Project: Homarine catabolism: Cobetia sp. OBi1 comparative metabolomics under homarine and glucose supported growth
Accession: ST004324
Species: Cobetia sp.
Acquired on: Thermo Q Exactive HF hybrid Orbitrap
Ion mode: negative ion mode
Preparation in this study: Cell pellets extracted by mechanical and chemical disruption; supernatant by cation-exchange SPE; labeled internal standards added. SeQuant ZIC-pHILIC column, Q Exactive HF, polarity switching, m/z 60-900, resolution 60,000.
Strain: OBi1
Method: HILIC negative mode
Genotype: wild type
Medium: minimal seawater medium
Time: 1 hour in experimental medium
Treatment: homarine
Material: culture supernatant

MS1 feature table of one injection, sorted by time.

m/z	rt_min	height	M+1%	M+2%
194.031	7.26	5.7e4	-	-
131.084	7.28	3.0e5	-	-
113.035	7.29	2.3e5	-	-
91.029	7.31	3.1e5	-	-
145.051	7.31	2.4e5	-	-
92.024	7.31	2.3e5	-	-
152.035	7.31	1.8e5	-	-
121.051	7.31	1.6e5	-	-
136.051	7.31	1.5e5	-	-
110.035	7.31	1.0e5	-	-
118.040	7.31	1.0e5	-	-
111.019	7.31	7.1e4	-	-
177.067	7.31	7.0e4	-	-
215.081	7.31	6.8e4	-	-
239.140	7.32	9.8e4	-	-
168.050	7.32	8.9e4	-	-
93.017	7.32	7.4e4	-	-
109.991	7.32	7.3e4	-	-
63.961	7.32	4.8e4	-	-
123.943	7.34	4.3e4	-	-
108.045	7.35	1.1e5	-	-
292.192	7.35	4.5e4	-	-
114.935	7.38	1.6e5	-	-
96.008	7.38	6.4e4	-	-
72.992	7.41	1.1e5	-	-
184.085	7.41	7.4e4	-	-
102.019	7.41	7.0e4	-	-
215.083	7.41	4.8e4	-	-
227.151	7.43	8.2e4	-	-
115.003	7.43	5.4e4	-	-
140.919	7.44	3.5e5	-	-
256.029	7.44	1.2e5	-	-
206.163	7.44	1.1e5	-	-
227.997	7.44	6.3e4	-	-
169.849	7.46	1.1e5	-	-
212.132	7.46	1.1e5	-	-
178.844	7.46	6.5e4	-	-
171.067	7.46	4.8e4	-	-
339.000	7.49	8.0e4	-	-
61.017	7.50	8.3e4	-	-
